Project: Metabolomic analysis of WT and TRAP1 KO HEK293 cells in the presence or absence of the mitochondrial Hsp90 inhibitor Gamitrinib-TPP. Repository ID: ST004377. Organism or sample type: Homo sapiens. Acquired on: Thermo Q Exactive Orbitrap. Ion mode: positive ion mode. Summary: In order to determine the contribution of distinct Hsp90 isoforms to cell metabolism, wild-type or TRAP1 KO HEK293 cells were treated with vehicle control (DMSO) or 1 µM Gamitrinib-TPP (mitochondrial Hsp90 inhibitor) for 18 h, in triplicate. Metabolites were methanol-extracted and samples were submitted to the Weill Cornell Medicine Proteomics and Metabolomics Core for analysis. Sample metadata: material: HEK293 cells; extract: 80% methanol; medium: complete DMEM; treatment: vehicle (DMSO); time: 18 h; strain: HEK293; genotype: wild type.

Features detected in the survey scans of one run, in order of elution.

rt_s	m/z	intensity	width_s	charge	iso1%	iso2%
658	116.107	4.6e4	26	-	-	-
658	154.098	4.2e4	4	-	-	-
658	207.088	4.1e4	24	-	-	-
658	129.139	4.1e4	24	-	-	-
658	153.066	3.4e4	6	-	-	-
658	117.102	3.3e4	28	-	-	-
659	125.090	7.2e4	37	-	-	-
659	182.032	6.2e4	18	-	-	-
659	855.149	4.8e4	11	-	-	-
659	97.076	4.4e4	22	-	-	-
659	135.102	3.9e4	27	-	-	-
659	331.060	3.5e4	5	-	-	-
659	75.055	3.0e4	26	-	-	-
659	811.112	2.8e4	12	-	-	-
659	221.038	2.7e4	12	-	-	-
659	203.183	2.5e4	16	-	-	-
659	507.128	2.3e4	10	-	-	-
661	222.055	2.1e5	46	-	-	-
661	156.071	7.9e4	19	-	-	-
661	274.089	7.8e4	17	-	-	-
661	140.107	5.1e4	25	-	-	-
661	136.112	5.1e4	35	-	-	-
661	208.075	4.2e4	25	-	-	-
661	259.190	3.3e4	26	-	-	-
661	137.065	3.1e4	17	-	-	-
661	188.128	3.0e4	21	-	-	-
661	200.023	2.9e4	19	-	-	-
661	186.185	2.8e4	19	-	-	-
661	174.087	2.6e4	15	-	-	-
661	76.231	2.5e4	6	-	-	-
661	125.096	2.4e4	11	-	-	-
662	79.021	5.1e4	42	-	-	-
662	140.002	4.4e4	27	-	-	-
662	115.087	4.1e4	28	-	-	-
662	172.116	3.9e4	26	-	-	-
662	231.097	3.8e4	22	-	-	-
662	144.102	3.6e4	12	-	-	-
662	134.081	3.6e4	22	-	-	-
662	156.086	3.2e4	16	-	-	-
662	833.166	3.2e4	9	-	-	-
662	158.117	3.0e4	17	-	-	-
662	73.901	3.0e4	6	-	-	-
662	127.112	2.6e4	20	-	-	-
662	113.046	2.4e4	24	-	-	-
662	174.112	2.4e4	19	-	-	-
662	325.127	2.2e4	6	-	-	-
663	73.789	1.6e5	12	-	-	-
663	137.046	9.9e4	33	-	-	-
663	175.119	8.1e4	21	-	-	-
663	333.176	7.6e4	15	-	-	-
663	73.788	6.6e4	11	-	-	-
663	189.087	6.5e4	19	-	-	-
663	227.102	6.4e4	14	-	-	-
663	126.074	5.7e4	31	-	-	-
663	230.186	5.5e4	16	-	-	-
663	320.218	4.7e4	24	-	-	-
663	702.072	4.0e4	13	-	-	-
663	764.075	3.9e4	15	-	-	-
663	142.086	3.9e4	25	-	-	-
663	292.122	3.7e4	15	-	-	-
663	287.121	3.7e4	11	-	-	-
663	276.166	3.6e4	20	-	-	-
663	500.162	3.6e4	7	-	-	-
663	411.051	3.5e4	15	-	-	-
663	485.146	3.1e4	7	-	-	-
663	536.165	2.9e4	20	-	-	-
663	172.097	2.7e4	20	-	-	-
663	766.038	2.6e4	11	-	-	-
663	328.044	2.5e4	14	-	-	-
663	225.087	2.3e4	9	-	-	-
663	154.123	2.3e4	15	-	-	-
664	206.077	2.4e5	37	-	-	-
664	708.079	2.0e5	17	-	-	-
664	166.051	6.9e4	40	-	-	-
664	542.199	5.3e4	10	-	-	-
664	94.053	4.7e4	25	-	-	-
664	150.091	4.3e4	26	-	-	-
664	288.119	4.2e4	10	-	-	-
664	435.085	4.1e4	14	-	-	-
664	790.070	3.8e4	11	-	-	-
664	639.233	3.5e4	7	-	-	-
664	198.168	3.4e4	26	-	-	-
664	661.215	3.4e4	7	-	-	-
664	724.083	2.5e4	11	-	-	-
664	175.108	2.4e4	14	-	-	-
664	156.066	2.4e4	19	-	-	-
664	610.183	2.4e4	17	-	-	-
664	77.281	2.3e4	9	-	-	-
664	564.050	2.2e4	7	-	-	-
664	392.287	2.2e4	21	-	-	-
664	154.086	2.2e4	17	-	-	-
664	586.031	2.1e4	9	-	-	-
664	457.067	2.1e4	10	-	-	-
665	225.072	7.6e4	27	-	-	-
665	369.067	4.4e4	14	-	-	-
665	285.083	4.1e4	16	-	-	-
665	320.091	3.9e4	10	-	-	-
665	133.105	3.8e4	26	-	-	-
665	211.069	3.5e4	10	-	-	-
665	126.077	3.2e4	25	-	-	-
665	172.152	3.0e4	17	-	-	-
665	373.322	2.7e4	22	-	-	-
665	178.071	2.4e4	15	-	-	-
665	409.088	2.3e4	6	-	-	-
665	127.061	2.3e4	24	-	-	-
665	146.019	2.1e4	15	-	-	-
665	125.082	1.9e4	19	-	-	-
665	82.776	1.8e4	6	-	-	-
667	150.076	5.0e4	15	-	-	-
667	138.066	4.4e4	28	-	-	-
667	128.143	4.1e4	34	-	-	-
667	363.187	4.1e4	11	-	-	-
667	248.160	3.8e4	14	-	-	-
667	120.056	3.6e4	24	-	-	-
667	480.118	2.9e4	9	-	-	-
667	148.097	2.7e4	21	-	-	-
667	224.088	2.2e4	19	-	-	-
667	537.165	2.1e4	12	-	-	-
667	150.112	2.0e4	20	-	-	-
667	186.112	1.9e4	17	-	-	-
668	246.079	9.5e4	24	-	-	-
668	183.061	6.9e4	49	-	-	-
668	266.123	4.4e4	14	-	-	-
668	204.134	3.6e4	14	-	-	-
668	389.178	3.2e4	15	-	-	-
668	125.107	3.0e4	19	-	-	-
668	160.097	2.8e4	15	-	-	-
668	130.123	2.6e4	24	-	-	-
668	164.136	2.6e4	20	-	-	-
668	166.107	2.6e4	20	-	-	-
668	261.121	2.6e4	10	-	-	-
668	149.071	2.4e4	19	-	-	-
668	133.086	2.2e4	20	-	-	-
668	210.088	2.2e4	13	-	-	-
668	134.060	2.1e4	14	-	-	-
668	173.165	2.1e4	13	-	-	-
668	272.150	1.8e4	10	-	-	-
669	88.039	1.1e5	15	-	-	-
669	156.070	7.3e4	16	-	-	-
669	323.145	7.0e4	15	-	-	-
669	238.045	5.9e4	11	-	-	-
669	365.137	3.4e4	14	-	-	-
669	479.246	3.2e4	16	-	-	-
669	361.100	3.0e4	10	-	-	-
669	318.065	2.9e4	11	-	-	-
669	164.107	2.5e4	20	-	-	-
669	82.052	2.1e4	10	-	-	-
669	242.284	2.1e4	21	-	-	-
669	151.086	2.1e4	24	-	-	-
669	204.123	1.9e4	12	-	-	-
669	228.232	1.8e4	16	-	-	-
669	109.076	1.7e4	14	-	-	-
670	294.061	1.4e5	13	-	-	-
670	345.127	8.8e4	14	-	-	-
670	249.095	6.1e4	16	-	-	-
670	393.297	5.0e4	14	-	-	-
670	127.087	3.8e4	27	-	-	-
670	267.024	3.7e4	13	-	-	-
670	334.997	2.9e4	8	-	-	-
670	152.082	2.5e4	24	-	-	-
670	265.931	2.4e4	9	-	-	-
670	108.054	2.4e4	10	-	-	-
670	157.097	2.0e4	19	-	-	-
670	188.040	2.0e4	14	-	-	-
670	231.143	1.7e4	17	-	-	-
670	202.123	1.7e4	17	-	-	-
670	163.053	1.6e4	16	-	-	-
672	207.972	9.4e4	11	-	-	-
672	165.988	6.1e4	9	-	-	-
672	331.964	5.1e4	10	-	-	-
672	100.039	2.7e4	24	-	-	-
672	260.027	2.6e4	11	-	-	-
672	289.005	2.6e4	5	-	-	-
672	271.021	2.4e4	5	-	-	-
672	223.946	2.0e4	5	-	-	-
672	255.044	1.8e4	6	-	-	-
673	216.063	2.0e5	15	-	-	-
673	277.038	8.7e4	10	-	-	-
673	246.156	5.3e4	16	-	-	-
673	220.067	4.0e4	8	-	-	-
673	184.027	3.6e4	9	-	-	-
673	316.043	3.0e4	9	-	-	-
673	473.120	2.9e4	10	-	-	-
673	159.168	2.3e4	19	-	-	-
673	290.065	1.9e4	9	-	-	-
673	100.050	1.7e4	10	-	-	-
673	146.118	1.6e4	11	-	-	-
674	214.059	1.7e5	10	-	-	-
674	282.056	1.5e5	9	-	-	-
674	139.027	7.2e4	19	-	-	-
674	104.992	5.4e4	26	-	-	-
674	245.042	4.2e4	11	-	-	-
674	310.056	3.9e4	9	-	-	-
674	213.142	3.6e4	27	-	-	-
674	241.029	3.3e4	11	-	-	-
674	159.113	2.8e4	26	-	-	-
674	209.969	2.7e4	11	-	-	-
674	213.016	2.7e4	9	-	-	-
674	710.096	2.5e4	6	-	-	-
674	168.123	2.4e4	20	-	-	-
674	124.024	2.3e4	24	-	-	-
674	360.138	2.0e4	9	-	-	-
674	187.180	1.9e4	10	-	-	-
676	374.037	1.6e5	7	-	-	-
676	688.114	7.8e4	9	-	-	-
676	177.100	4.5e4	10	-	-	-
676	202.071	4.4e4	12	-	-	-
676	370.052	3.9e4	9	-	-	-
676	204.086	3.8e4	23	-	-	-
676	126.128	3.1e4	22	-	-	-
676	133.097	2.5e4	11	-	-	-
676	250.092	1.9e4	5	-	-	-
677	220.081	2.0e5	11	-	-	-
677	290.085	1.9e5	10	-	-	-
677	164.092	5.6e4	15	-	-	-
677	146.980	5.3e4	18	-	-	-
677	113.071	4.7e4	23	-	-	-
677	368.029	4.6e4	7	-	-	-
677	330.129	4.6e4	11	-	-	-
677	381.079	4.5e4	11	-	-	-
677	70.065	3.3e4	26	-	-	-
677	128.953	3.1e4	6	-	-	-
677	118.050	2.1e4	9	-	-	-
677	153.066	2.0e4	8	-	-	-
678	251.069	1.6e5	11	-	-	-
678	659.139	1.5e5	6	-	-	-
678	270.064	8.4e4	10	-	-	-
678	234.097	6.4e4	10	-	-	-
678	200.103	4.7e4	6	-	-	-
678	681.120	4.3e4	7	-	-	-
678	227.061	3.1e4	17	-	-	-
678	280.139	2.8e4	14	-	-	-
678	333.070	2.3e4	5	-	-	-
678	304.175	2.2e4	20	-	-	-
679	252.108	2.1e5	14	1	12	-
679	317.095	1.2e5	10	-	-	-
679	443.140	9.7e4	7	-	-	-
679	361.172	6.4e4	6	-	-	-
679	264.014	6.3e4	7	-	-	-
679	131.118	6.3e4	19	-	-	-
679	82.048	6.2e4	22	-	-	-
679	218.150	4.9e4	7	-	-	-
679	386.068	4.7e4	6	-	-	-
679	419.188	4.5e4	8	-	-	-
679	329.193	4.1e4	9	-	-	-
679	313.114	3.4e4	9	-	-	-
680	241.049	8.2e4	34	-	-	-
680	98.983	7.6e4	6	-	-	-
680	343.124	6.0e4	18	-	-	-
680	241.227	5.9e4	29	-	-	-
680	195.123	5.8e4	28	-	-	-
680	178.123	4.5e4	14	-	-	-
680	487.072	4.3e4	8	-	-	-
682	799.242	8.6e4	12	-	-	-
682	842.203	8.3e4	15	-	-	-
682	177.033	5.1e4	15	-	-	-
682	573.105	4.5e4	5	-	-	-
683	84.044	1.7e5	8	-	-	-
683	190.107	1.1e5	37	-	-	-
683	172.133	9.9e4	53	-	-	-
683	155.118	7.6e4	38	-	-	-
683	228.037	6.8e4	14	-	-	-
683	104.106	6.0e4	5	-	-	-
683	396.164	5.9e4	9	-	-	-
683	291.064	5.7e4	15	-	-	-
683	144.138	5.4e4	28	-	-	-
684	306.075	2.0e5	14	-	-	-
684	194.118	1.6e5	488	-	-	-
684	323.102	1.3e5	12	-	-	-
684	360.150	1.2e5	15	-	-	-
684	295.114	1.0e5	13	-	-	-
684	531.136	9.6e4	8	-	-	-
684	308.062	8.1e4	6	-	-	-
684	551.123	7.1e4	8	-	-	-
685	332.068	1.7e5	14	-	-	-
685	162.022	1.2e5	14	-	-	-
685	519.179	1.1e5	12	-	-	-
685	80.973	7.6e4	19	-	-	-
685	76.020	5.2e4	19	-	-	-
685	747.723	3.7e4	9	-	-	-
685	307.090	3.5e4	9	-	-	-
686	674.223	1.7e5	11	-	-	-
686	77.021	1.6e5	15	-	-	-
686	236.113	9.3e4	7	-	-	-
686	131.162	9.3e4	8	-	-	-
686	758.213	9.1e4	5	-	-	-
686	340.081	7.3e4	11	-	-	-
686	515.135	4.4e4	19	-	-	-
688	798.240	2.5e5	13	-	-	-
688	696.204	2.5e5	17	1	19	-
688	820.222	2.3e5	13	1	24	-
688	372.319	2.0e5	490	-	-	-
688	389.345	1.9e5	34	-	-	-
688	353.124	1.6e5	13	-	-	-
688	76.021	1.6e5	14	-	-	-
688	399.075	1.5e5	11	-	-	-
688	245.059	1.2e5	6	-	-	-
688	71.073	3.3e4	7	-	-	-
689	838.756	1.2e5	8	-	-	-
689	290.079	1.1e5	21	-	-	-
689	127.073	1.1e5	7	-	-	-
689	91.783	1.0e5	12	-	-	-
689	104.107	4.8e4	16	-	-	-
690	184.092	2.4e5	22	-	-	-
690	184.044	2.1e5	16	-	-	-
690	747.222	1.2e5	6	-	-	-
690	184.126	1.1e5	8	-	-	-
690	128.107	1.1e5	9	-	-	-
690	463.126	8.7e4	7	-	-	-
691	391.284	1.1e5	48	-	-	-
691	97.040	1.1e5	9	-	-	-
691	71.073	4.1e4	16	-	-	-
692	229.227	1.5e5	487	-	-	-
693	529.113	2.3e5	18	-	-	-
693	171.095	1.2e5	47	-	-	-
693	108.081	1.0e5	12	-	-	-
695	462.120	5.8e4	11	-	-	-
696	535.121	2.4e5	18	-	-	-
696	110.071	1.5e5	9	-	-	-
696	148.012	1.1e5	6	-	-	-
696	449.088	5.8e4	25	-	-	-
696	97.076	4.6e4	13	-	-	-
697	189.087	2.3e5	15	-	-	-
697	561.197	1.6e5	16	-	-	-
697	595.158	1.5e5	12	-	-	-
697	85.028	1.0e5	7	-	-	-
697	94.065	9.4e4	15	-	-	-
698	98.984	2.1e5	8	-	-	-
698	184.047	2.0e5	25	-	-	-
698	184.139	1.3e5	22	-	-	-
698	236.113	8.4e4	11	-	-	-
698	75.031	5.1e4	12	-	-	-
699	74.096	2.2e5	482	-	-	-
699	270.064	1.9e5	14	-	-	-
699	131.047	1.7e5	8	-	-	-
699	361.090	1.4e5	9	-	-	-
699	505.083	1.1e5	6	-	-	-
699	96.044	9.1e4	18	-	-	-
699	333.060	4.3e4	15	-	-	-
699	322.017	3.9e4	9	-	-	-
700	184.055	2.4e5	7	-	-	-
700	297.588	1.9e5	18	-	-	-
700	198.209	9.8e4	28	-	-	-
700	301.564	9.1e4	5	-	-	-
700	188.008	5.0e4	14	-	-	-
700	509.096	4.6e4	7	-	-	-
700	262.151	4.1e4	13	-	-	-
702	290.070	1.9e5	15	-	-	-
702	85.048	1.5e5	12	-	-	-
702	194.084	1.1e5	28	-	-	-
702	168.033	1.1e5	12	-	-	-
702	300.006	1.0e5	12	-	-	-
702	224.027	1.0e5	9	-	-	-
702	317.083	9.8e4	7	-	-	-
702	365.105	9.6e4	9	-	-	-
702	304.032	3.1e4	25	-	-	-
703	148.047	1.7e5	5	-	-	-
703	130.054	1.7e5	19	-	-	-
703	332.038	1.5e5	13	-	-	-
703	308.579	1.1e5	7	-	-	-
703	366.024	7.1e4	11	-	-	-
703	571.100	6.3e4	9	-	-	-
704	226.037	1.1e5	13	-	-	-
704	317.095	1.1e5	11	-	-	-
704	339.077	1.1e5	9	-	-	-
704	186.016	9.5e4	7	-	-	-
704	397.072	7.8e4	8	-	-	-
704	164.074	6.3e4	4	-	-	-
704	79.021	6.1e4	8	-	-	-
704	127.087	6.0e4	47	-	-	-
704	156.138	5.9e4	436	-	-	-
704	298.090	2.9e4	10	-	-	-
704	339.065	2.6e4	6	-	-	-
705	376.094	7.8e4	7	-	-	-
705	326.030	5.1e4	11	-	-	-
705	370.004	4.9e4	8	-	-	-
706	341.028	5.3e4	26	-	-	-
706	274.068	5.0e4	7	-	-	-
706	250.093	4.4e4	19	-	-	-
706	362.009	4.3e4	10	-	-	-
706	262.065	3.7e4	13	-	-	-
708	361.059	8.4e4	12	-	-	-
708	195.123	6.2e4	436	-	-	-
708	207.998	5.7e4	12	-	-	-
708	258.110	4.1e4	8	-	-	-
708	453.068	3.4e4	8	-	-	-
709	144.066	1.9e5	14	-	-	-
709	247.166	1.2e5	235	-	-	-
709	347.043	6.5e4	7	-	-	-
709	342.024	4.5e4	10	-	-	-
709	72.081	3.8e4	34	-	-	-
709	198.711	3.6e4	10	-	-	-
709	167.082	3.5e4	239	-	-	-
709	164.128	3.4e4	18	-	-	-
709	117.066	3.3e4	8	-	-	-
709	189.135	2.8e4	17	-	-	-
709	282.118	2.7e4	11	-	-	-
710	293.084	9.4e4	11	-	-	-
710	136.049	7.1e4	12	-	-	-
710	172.169	5.3e4	17	-	-	-
